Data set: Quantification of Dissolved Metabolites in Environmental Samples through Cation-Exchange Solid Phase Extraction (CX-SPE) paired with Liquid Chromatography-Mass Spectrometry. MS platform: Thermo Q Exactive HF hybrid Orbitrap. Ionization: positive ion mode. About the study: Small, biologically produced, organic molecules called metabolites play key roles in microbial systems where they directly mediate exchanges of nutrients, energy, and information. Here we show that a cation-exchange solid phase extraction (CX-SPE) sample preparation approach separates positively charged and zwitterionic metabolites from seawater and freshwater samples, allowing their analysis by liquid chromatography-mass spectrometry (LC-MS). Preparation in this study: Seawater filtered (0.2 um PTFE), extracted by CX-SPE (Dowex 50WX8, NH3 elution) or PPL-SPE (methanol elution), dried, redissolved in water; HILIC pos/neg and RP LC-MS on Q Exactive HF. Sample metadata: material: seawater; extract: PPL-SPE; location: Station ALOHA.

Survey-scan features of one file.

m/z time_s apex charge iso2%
381.110 329 2.3e4 - -
103.039 329 2.1e4 - -
180.160 329 2.1e4 - -
406.057 329 1.8e4 - -
191.129 329 1.7e4 - -
424.141 330 1.1e5 - -
180.113 330 2.1e4 - -
108.056 330 1.8e4 - -
105.034 330 1.7e4 - -
302.138 331 2.1e4 - -
141.102 331 1.8e4 - -
216.124 331 1.7e4 - -
223.977 332 6.6e4 - -
313.143 332 3.0e4 - -
136.994 332 2.7e4 - -
149.014 332 2.4e4 - -
244.118 332 2.1e4 - -
148.112 332 2.1e4 - -
156.138 332 2.0e4 - -
178.986 332 1.9e4 - -
229.199 332 3.2e4 - -
484.058 332 2.5e4 - -
411.261 332 2.3e4 - -
708.511 332 2.0e4 - -
320.171 333 2.8e4 - -
318.170 333 2.7e4 - -
220.169 333 2.1e4 - -
329.171 333 1.8e4 - -
127.050 333 1.7e4 - -
61.062 334 1.9e4 - -
152.107 334 1.7e4 - -
100.087 335 2.2e4 - -
261.160 335 1.8e4 - -
136.022 336 4.6e4 - -
444.280 336 2.8e4 - -
120.056 336 2.3e4 - -
493.327 336 2.1e4 - -
240.123 336 1.8e4 - -
391.190 337 2.2e4 - -
354.336 337 2.1e4 - -
388.254 337 1.9e4 - -
84.081 338 3.2e4 - -
282.030 339 7.5e4 - -
474.269 339 5.1e4 - -
150.091 339 1.7e4 - -
178.986 340 2.6e4 - -
252.123 340 2.4e4 - -
185.129 340 2.0e4 - -
406.223 340 1.9e4 - -
283.165 340 1.9e4 - -
178.086 340 1.6e4 - -
182.081 341 3.2e4 - -
170.060 341 2.0e4 - -
96.058 341 1.8e4 - -
164.093 341 1.7e4 - -
144.928 342 2.3e4 - -
134.060 342 1.7e4 - -
152.118 342 1.6e4 - -
268.014 343 1.3e5 - -
313.996 343 5.6e4 - -
302.244 343 4.8e4 - -
369.101 343 2.6e4 - -
161.096 343 2.5e4 - -
384.978 343 2.2e4 - -
238.144 343 2.1e4 - -
158.097 343 2.0e4 - -
144.081 343 1.9e4 - -
182.118 343 1.9e4 - -
182.190 343 1.8e4 - -
383.134 344 2.1e4 - -
243.149 346 3.0e4 - -
416.215 346 2.4e4 - -
224.128 346 2.3e4 - -
177.113 346 2.2e4 - -
439.211 346 2.1e4 - -
397.398 346 2.0e4 - -
218.211 347 2.3e4 - -
467.147 347 2.1e4 - -
216.124 347 1.9e4 - -
193.159 347 1.9e4 - -
85.040 348 2.0e4 - -
300.202 348 1.8e4 - -
663.453 348 2.5e4 - -
406.056 348 2.2e4 - -
352.321 348 2.2e4 - -
367.244 348 2.0e4 - -
257.165 348 2.0e4 - -
252.137 348 1.8e4 - -
141.113 348 1.8e4 - -
370.234 348 1.8e4 - -
429.279 349 5.1e4 - -
590.064 349 4.3e4 - -
226.122 349 3.3e4 - -
318.301 349 2.6e4 - -
195.113 349 2.5e4 - -
224.092 349 2.2e4 - -
266.139 349 1.8e4 - -
388.196 350 2.8e4 - -
406.204 350 2.4e4 - -
358.162 350 2.3e4 - -
164.093 350 2.0e4 - -
256.155 350 1.9e4 - -
354.051 350 1.9e4 - -
135.044 350 1.9e4 - -
264.123 350 1.8e4 - -
141.102 350 1.7e4 - -
89.108 351 2.7e4 - -
172.153 351 2.6e4 - -
136.076 351 2.2e4 - -
244.118 351 2.2e4 - -
243.134 351 1.7e4 - -
146.118 352 5.5e4 - -
180.160 352 2.5e4 - -
82.049 352 2.1e4 - -
410.182 352 2.1e4 - -
279.159 352 2.0e4 - -
247.129 352 2.0e4 - -
120.056 352 2.0e4 - -
108.056 352 1.9e4 - -
233.915 353 2.1e4 - -
226.211 353 1.9e4 - -
147.080 353 1.7e4 - -
91.042 354 2.3e4 - -
314.180 355 2.5e4 - -
140.107 355 2.3e4 - -
439.211 355 1.7e4 - -
371.327 356 2.7e4 - -
220.169 356 2.2e4 - -
218.139 356 2.1e4 - -
255.134 356 1.8e4 - -
290.269 357 7.2e4 - -
245.150 357 3.1e4 - -
98.091 357 2.9e4 - -
150.128 357 1.8e4 - -
251.985 357 1.6e4 - -
65.027 358 6.0e4 - -
143.078 358 3.0e4 - -
82.946 358 1.8e4 - -
139.058 358 1.7e4 - -
237.123 359 1.9e4 - -
103.956 359 1.8e4 - -
312.144 359 1.8e4 - -
211.108 359 1.7e4 - -
165.139 360 2.1e4 - -
421.233 360 1.8e4 - -
164.118 360 1.8e4 - -
100.087 360 1.7e4 - -
227.184 361 2.4e4 - -
150.091 361 1.9e4 - -
81.070 361 1.9e4 - -
430.019 361 1.7e4 - -
252.138 361 1.7e4 - -
152.107 361 1.7e4 - -
140.068 362 2.4e4 - -
210.185 362 2.3e4 - -
264.160 362 1.8e4 - -
134.118 362 1.7e4 - -
167.082 362 1.7e4 - -
200.134 363 1.2e5 - -
151.033 363 2.3e4 - -
256.264 363 2.3e4 - -
381.110 363 2.2e4 - -
196.108 363 2.1e4 - -
216.124 363 2.1e4 - -
358.234 363 2.0e4 - -
251.223 363 2.0e4 - -
294.134 363 2.0e4 - -
289.176 363 1.7e4 - -
154.050 363 1.7e4 - -
158.118 364 2.1e4 - -
355.102 364 2.0e4 - -
113.060 364 1.9e4 - -
277.155 364 1.7e4 - -
213.160 364 1.7e4 - -
97.084 365 1.0e5 - -
143.084 365 9.8e4 - -
394.234 365 2.5e4 - -
439.212 365 2.1e4 - -
263.139 365 2.0e4 - -
78.956 365 1.9e4 - -
190.098 365 1.8e4 - -
318.301 366 2.0e4 - -
335.159 366 2.0e4 - -
204.124 366 1.9e4 - -
105.034 366 1.8e4 - -
295.166 366 1.7e4 - -
212.164 367 2.2e4 - -
145.076 367 2.0e4 - -
198.076 368 3.1e4 - -
316.176 368 2.3e4 - -
149.014 368 1.9e4 - -
196.097 369 2.5e4 - -
91.042 369 2.4e4 - -
127.050 369 2.1e4 - -
197.128 370 3.1e4 - -
100.087 370 2.1e4 - -
245.194 370 1.9e4 - -
372.187 370 1.8e4 - -
191.129 371 1.6e4 - -
103.956 371 1.6e4 - -
